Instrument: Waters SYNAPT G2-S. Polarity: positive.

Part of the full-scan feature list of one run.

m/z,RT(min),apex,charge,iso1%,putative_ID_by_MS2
257.100,2.03,2.9e3,-,-,
304.117,2.03,2.5e3,-,-,
250.106,2.03,2.5e3,-,-,
216.101,2.03,2.3e3,-,-,
395.093,2.11,5.0e4,-,-,
211.057,2.11,3.9e4,-,-,
319.135,2.11,3.1e4,-,-,
162.055,2.11,2.4e4,-,-,
147.044,2.11,2.3e4,-,-,
235.107,2.11,1.8e4,-,-,
166.086,2.11,1.4e4,-,-,
209.128,2.11,1.2e4,-,-,
185.080,2.11,9.9e3,-,-,
269.148,2.11,9.7e3,-,-,
127.039,2.11,8.3e3,-,-,
194.080,2.11,8.0e3,-,-,
567.129,2.11,6.5e3,-,-,
176.070,2.11,6.5e3,-,-,
261.123,2.11,6.4e3,-,-,
211.107,2.11,6.2e3,-,-,
318.099,2.11,6.1e3,-,-,
163.039,2.11,6.0e3,-,-,
377.083,2.11,5.9e3,-,-,
204.066,2.11,5.0e3,-,-,
252.122,2.11,4.8e3,-,-,
251.138,2.11,4.8e3,-,-,
208.096,2.11,4.7e3,-,-,
371.093,2.11,4.5e3,-,-,
222.076,2.11,4.5e3,-,-,
425.140,2.11,4.4e3,-,-,
122.060,2.11,3.9e3,-,-,
385.145,2.11,3.6e3,-,-,
208.132,2.11,3.4e3,-,-,
382.112,2.11,2.7e3,-,-,
234.112,2.11,2.7e3,-,-,
123.080,2.11,2.6e3,-,-,
437.103,2.11,2.6e3,-,-,
227.088,2.11,2.3e3,-,-,
258.111,2.11,2.3e3,-,-,
197.128,2.17,3.5e4,-,-,
338.086,2.17,2.3e4,-,-,
272.092,2.17,2.2e4,-,-,
193.048,2.17,1.1e4,-,-,
239.089,2.17,9.0e3,-,-,
205.047,2.17,7.2e3,-,-,
165.054,2.17,7.1e3,-,-,
241.104,2.17,7.0e3,-,-,
149.059,2.17,6.5e3,-,-,
252.085,2.17,6.3e3,-,-,
365.082,2.17,5.6e3,-,-,
227.138,2.17,5.4e3,-,-,
274.108,2.17,5.0e3,-,-,
197.079,2.17,4.8e3,-,-,
357.113,2.17,4.4e3,-,-,
181.086,2.17,3.7e3,-,-,
327.138,2.17,3.6e3,-,-,
119.049,2.17,3.1e3,-,-,
285.129,2.17,2.9e3,-,-,
191.106,2.17,2.8e3,-,-,
278.101,2.17,2.8e3,-,-,
211.094,2.17,2.6e3,-,-,
340.174,2.25,7.5e4,1,17,
399.125,2.25,3.6e4,-,-,
393.077,2.25,3.0e4,1,16,
179.070,2.25,1.3e4,-,-,
381.078,2.25,9.9e3,-,-,
423.125,2.25,7.5e3,-,-,
351.067,2.25,7.4e3,-,-,
199.021,2.25,7.4e3,-,-,
235.057,2.25,7.1e3,-,-,
409.109,2.25,6.3e3,1,20,
276.084,2.25,5.7e3,-,-,
311.145,2.25,3.4e3,-,-,
320.115,2.25,3.3e3,-,-,
251.089,2.25,2.7e3,-,-,
243.133,2.31,2.0e5,-,-,
266.138,2.31,1.7e5,-,-,
330.190,2.31,1.4e5,-,-,
226.107,2.31,3.5e4,-,-,
263.102,2.31,2.2e4,-,-,
207.065,2.31,1.9e4,-,-,
401.139,2.31,1.8e4,-,-,
175.086,2.31,1.3e4,-,-,
219.063,2.31,1.2e4,-,-,
220.060,2.31,1.1e4,-,-,
158.060,2.31,7.8e3,-,-,
274.068,2.31,7.0e3,-,-,
237.073,2.31,5.3e3,-,-,
276.124,2.31,4.2e3,-,-,
180.065,2.31,3.8e3,-,-,
253.105,2.31,3.0e3,-,-,
183.064,2.31,2.6e3,-,-,
161.059,2.31,2.3e3,-,-,
130.050,2.37,1.3e6,1,5,
265.116,2.37,8.1e5,1,12,C13H16N2O4 [M+H]+
248.091,2.37,2.4e5,-,-,
136.075,2.37,1.9e5,-,-,
129.066,2.37,1.8e5,-,-,
247.107,2.37,1.4e5,-,-,
118.065,2.37,1.0e5,-,-,
147.076,2.37,9.4e4,-,-,
177.054,2.37,4.1e4,1,11,C10H9O3+
219.112,2.37,4.1e4,-,-,
289.105,2.37,3.5e4,-,-,
220.096,2.37,3.1e4,-,-,
145.028,2.37,2.3e4,-,-,
300.179,2.37,1.9e4,-,-,
202.047,2.37,1.5e4,-,-,
117.033,2.37,5.8e3,-,-,
225.073,2.37,5.4e3,-,-,
186.054,2.37,4.6e3,-,-,
328.101,2.37,3.3e3,-,-,
229.104,2.45,1.2e4,-,-,
105.070,2.45,8.3e3,-,-,
225.122,2.45,7.6e3,-,-,
262.106,2.45,4.9e3,-,-,
156.102,2.45,4.6e3,-,-,
339.103,2.45,3.7e3,-,-,
350.086,2.45,3.5e3,-,-,
199.095,2.45,3.0e3,-,-,
393.112,2.45,2.9e3,-,-,
391.098,2.51,3.0e4,-,-,
146.060,2.51,2.1e4,-,-,
326.195,2.51,1.7e4,-,-,
152.070,2.51,1.4e4,-,-,
308.148,2.51,4.9e3,-,-,
425.175,2.51,4.5e3,-,-,
174.054,2.51,4.4e3,-,-,
359.130,2.51,3.4e3,-,-,
302.195,2.59,1.1e5,1,16,
239.088,2.59,1.4e4,-,-,
162.055,2.59,1.3e4,-,-,
199.021,2.59,7.7e3,-,-,
316.211,2.59,7.2e3,-,-,
269.135,2.59,5.3e3,-,-,
280.118,2.59,2.5e3,-,-,
463.119,2.59,2.3e3,-,-,
225.109,2.65,1.9e5,-,-,
135.044,2.65,1.9e4,-,-,
381.115,2.65,1.9e4,-,-,
230.078,2.65,1.4e4,-,-,
149.096,2.65,1.0e4,-,-,
205.085,2.65,9.2e3,-,-,
167.106,2.65,4.0e3,-,-,
107.049,2.65,3.9e3,-,-,
355.098,2.65,3.6e3,-,-,
107.085,2.65,3.4e3,-,-,
260.090,2.65,3.3e3,-,-,
317.118,2.65,2.9e3,-,-,
263.089,2.65,2.6e3,-,-,
371.129,2.65,2.4e3,-,-,
279.083,2.65,2.3e3,-,-,
211.144,2.73,4.0e4,-,-,
328.210,2.73,2.0e4,1,20,
254.100,2.73,5.4e3,-,-,
373.144,2.73,3.2e3,-,-,
119.085,2.73,3.1e3,-,-,
137.096,2.73,2.9e3,-,-,
387.124,2.79,4.2e3,-,-,
238.106,2.79,3.8e3,-,-,
297.143,2.79,3.7e3,-,-,
374.083,2.85,9.1e4,-,-,
130.065,2.85,7.1e4,-,-,
199.021,2.85,4.6e4,-,-,
176.070,2.85,3.2e4,-,-,
330.226,2.85,6.5e3,-,-,
121.064,2.85,3.4e3,-,-,
175.074,2.85,3.0e3,-,-,
131.085,2.85,2.4e3,-,-,
285.184,2.93,7.7e4,-,-,C19H25O2+
121.028,2.93,2.9e4,-,-,
229.121,2.93,7.6e3,-,-,
265.105,2.93,6.0e3,-,-,
249.110,2.93,5.7e3,-,-,
307.114,2.93,4.5e3,-,-,
309.129,2.93,4.1e3,-,-,
249.073,2.93,3.6e3,-,-,
219.101,2.93,2.6e3,-,-,
189.091,2.93,2.3e3,-,-,
344.205,2.99,5.0e4,1,20,
221.078,2.99,1.2e4,-,-,
383.129,2.99,9.5e3,1,22,
163.075,2.99,5.9e3,-,-,
274.104,2.99,4.8e3,-,-,
235.095,2.99,2.9e3,-,-,
135.080,2.99,2.6e3,-,-,
279.131,3.06,3.9e4,-,-,C12H20N2NaO4+
257.149,3.06,3.3e4,-,-,
399.124,3.06,2.5e4,-,-,
223.093,3.06,1.2e4,-,-,
407.094,3.06,9.6e3,-,-,
239.088,3.06,9.0e3,-,-,
227.125,3.06,6.4e3,-,-,
240.123,3.06,4.7e3,-,-,
425.140,3.06,3.6e3,-,-,
343.134,3.06,3.5e3,-,-,
301.113,3.06,3.0e3,-,-,
415.096,3.06,2.7e3,-,-,
209.079,3.12,1.0e4,-,-,
316.210,3.12,9.8e3,1,7,
